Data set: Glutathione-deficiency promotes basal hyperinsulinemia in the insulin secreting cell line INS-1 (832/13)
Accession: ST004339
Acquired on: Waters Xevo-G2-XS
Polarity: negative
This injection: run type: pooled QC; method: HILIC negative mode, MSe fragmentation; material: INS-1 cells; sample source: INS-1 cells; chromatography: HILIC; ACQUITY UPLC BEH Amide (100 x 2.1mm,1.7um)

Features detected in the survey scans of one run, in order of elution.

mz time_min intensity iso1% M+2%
178.983 1.70 2.5e3 - -
248.583 1.72 7.6e3 - -
363.250 1.72 5.8e3 - -
1042.842 1.72 3.1e3 - -
1064.821 1.72 2.7e3 - -
970.666 1.72 2.3e3 - -
235.118 1.74 6.0e4 13 -
816.864 1.74 1.7e4 - -
207.123 1.74 1.3e4 - -
122.070 1.74 1.3e4 - -
241.070 1.74 8.2e3 30 -
973.720 1.74 6.1e3 64 -
802.848 1.74 6.0e3 - -
733.503 1.74 5.6e3 - -
1001.754 1.74 5.2e3 60 -
999.737 1.74 4.6e3 74 -
303.105 1.74 3.0e3 - -
1025.744 1.74 2.4e3 - -
968.653 1.74 2.4e3 77 -
939.625 1.74 2.2e3 - -
301.106 1.75 8.1e3 - -
217.109 1.75 7.7e3 - -
264.157 1.75 6.2e3 - -
1015.822 1.75 4.1e3 - -
283.077 1.75 3.3e3 - -
324.175 1.75 2.9e3 - -
251.097 1.75 2.3e3 - -
235.121 1.77 6.1e4 12 -
247.119 1.77 1.8e4 - -
744.831 1.77 1.7e4 - -
987.788 1.77 3.9e3 - -
936.603 1.77 3.8e3 - -
776.828 1.79 3.9e4 - -
818.878 1.79 1.4e4 - -
804.865 1.79 5.5e3 - -
114.934 1.79 4.8e3 - -
714.780 1.79 4.0e3 - -
716.794 1.80 6.4e4 7 -
717.010 1.80 1.1e4 - -
253.214 1.80 7.0e3 - -
234.064 1.80 6.3e3 - -
219.123 1.80 4.3e3 - -
791.070 1.82 1.2e4 - -
704.465 1.82 1.2e4 - -
777.052 1.82 3.1e3 - -
508.276 1.82 2.8e3 - -
218.049 1.82 2.8e3 - -
255.084 1.82 2.6e3 - -
898.587 1.84 7.2e3 52 -
684.463 1.84 6.4e3 - -
139.006 1.84 2.5e3 - -
335.166 1.86 6.3e3 - -
202.020 1.86 4.5e3 - -
657.450 1.86 4.2e3 - -
399.251 1.86 2.7e3 - -
369.296 1.86 2.6e3 - -
960.618 1.86 2.4e3 - -
712.491 1.87 7.4e4 - -
121.028 1.87 6.5e4 - -
702.507 1.87 5.7e4 35 -
645.448 1.87 3.0e4 - -
643.433 1.87 1.3e4 50 -
131.070 1.87 6.5e3 - -
179.034 1.87 3.6e3 - -
940.612 1.87 3.1e3 - -
631.427 1.87 2.6e3 - -
182.989 1.87 2.5e3 - -
299.147 1.87 2.2e3 - -
686.476 1.89 5.6e4 44 -
928.608 1.89 2.2e4 52 -
908.626 1.89 8.7e3 41 -
685.469 1.89 7.2e3 - -
932.633 1.89 5.7e3 - -
956.636 1.89 5.0e3 - -
260.069 1.89 4.3e3 - -
955.630 1.89 4.1e3 - -
914.594 1.89 3.9e3 - -
658.446 1.89 3.8e3 - -
560.311 1.89 3.3e3 - -
287.143 1.89 2.6e3 - -
451.243 1.89 2.6e3 - -
970.648 1.89 2.4e3 - -
915.611 1.89 2.4e3 - -
930.623 1.91 1.6e4 - -
810.559 1.91 1.1e4 51 -
874.571 1.91 9.8e3 - -
159.101 1.91 7.7e3 - -
427.314 1.91 5.3e3 - -
282.254 1.91 4.9e3 - -
889.574 1.91 4.4e3 - -
934.586 1.91 4.2e3 68 -
950.617 1.91 4.1e3 - -
647.453 1.91 3.1e3 - -
937.616 1.91 2.7e3 - -
287.139 1.91 2.6e3 - -
897.633 1.92 7.9e3 - -
927.601 1.92 7.1e3 - -
268.192 1.92 3.6e3 - -
391.226 1.92 3.0e3 - -
205.159 1.92 2.7e3 - -
964.654 1.92 2.6e3 - -
662.475 1.94 3.5e4 34 8
660.461 1.94 1.7e4 39 -
617.416 1.94 6.5e3 42 -
948.602 1.94 4.0e3 - -
619.431 1.94 3.1e3 - -
561.315 1.94 3.0e3 - -
848.555 1.96 1.7e4 - -
243.179 1.96 1.4e4 - -
356.279 1.96 4.9e3 - -
936.610 1.96 4.5e3 - -
938.612 1.96 3.5e3 - -
986.630 1.96 2.4e3 - -
676.489 1.98 8.5e3 42 -
215.075 1.98 4.5e3 - -
1064.834 1.98 3.1e3 - -
766.676 1.98 2.4e3 - -
782.547 1.99 2.0e4 45 -
219.120 1.99 6.1e3 - -
708.483 1.99 5.7e3 - -
375.198 1.99 2.5e3 - -
1001.757 1.99 2.3e3 - -
1041.819 1.99 2.2e3 - -
557.285 2.01 3.3e4 29 -
397.331 2.01 5.5e3 - -
333.206 2.01 3.0e3 - -
287.993 2.01 2.9e3 - -
169.087 2.01 2.5e3 - -
355.285 2.01 2.4e3 - -
329.237 2.01 2.4e3 - -
96.959 2.03 9.0e3 - -
533.285 2.04 4.3e4 24 -
559.299 2.04 8.8e3 41 -
537.317 2.04 8.5e3 32 29
547.301 2.04 4.1e3 - -
180.031 2.04 4.0e3 - -
452.278 2.04 3.8e3 - -
178.032 2.04 3.6e3 - -
350.196 2.04 2.6e3 - -
498.288 2.06 6.4e4 27 10
758.567 2.06 3.8e4 38 -
659.463 2.06 6.5e3 - -
571.449 2.06 5.8e3 - -
156.011 2.06 5.2e3 - -
804.864 2.06 4.0e3 - -
1015.815 2.06 2.7e3 - -
439.344 2.06 2.6e3 - -
1022.653 2.06 2.5e3 - -
519.268 2.06 2.4e3 - -
427.309 2.06 2.2e3 - -
671.466 2.07 6.5e4 51 -
535.301 2.07 1.6e4 - -
646.451 2.07 1.2e4 30 -
165.072 2.07 1.1e4 - -
203.030 2.07 9.5e3 - -
137.082 2.07 6.2e3 - -
705.467 2.07 5.9e3 64 -
122.031 2.07 4.9e3 - -
521.286 2.07 3.0e3 - -
668.441 2.07 2.7e3 - -
420.257 2.07 2.5e3 - -
531.272 2.09 7.1e4 26 -
265.149 2.09 8.1e3 - -
327.249 2.09 6.2e3 - -
885.571 2.09 3.5e3 - -
150.055 2.09 3.3e3 - -
632.428 2.09 2.8e3 - -
521.293 2.09 2.7e3 - -
511.299 2.11 5.7e4 22 6
256.237 2.11 1.8e4 - -
158.060 2.11 1.5e4 - -
897.614 2.11 1.1e4 - -
327.254 2.11 7.0e3 - -
529.257 2.11 6.8e3 - -
173.117 2.11 6.8e3 - -
164.033 2.11 6.0e3 - -
591.290 2.11 4.5e3 - -
185.081 2.11 3.4e3 - -
467.276 2.11 3.3e3 - -
208.042 2.11 3.0e3 - -
939.610 2.11 2.8e3 - -
631.430 2.11 2.6e3 - -
477.263 2.11 2.3e3 - -
228.159 2.12 2.5e4 14 -
232.922 2.12 1.5e4 - -
529.250 2.12 6.0e3 - -
368.279 2.12 4.2e3 - -
911.598 2.12 3.9e3 - -
523.305 2.12 3.8e3 - -
249.090 2.12 2.8e3 - -
349.233 2.12 2.4e3 - -
519.275 2.12 2.2e3 - -
509.517 2.14 9.9e3 - -
337.235 2.14 5.8e3 - -
276.065 2.14 5.0e3 - -
497.284 2.14 4.4e3 - -
143.068 2.14 4.0e3 - -
183.101 2.14 3.4e3 - -
370.298 2.14 3.3e3 - -
577.273 2.14 3.1e3 - -
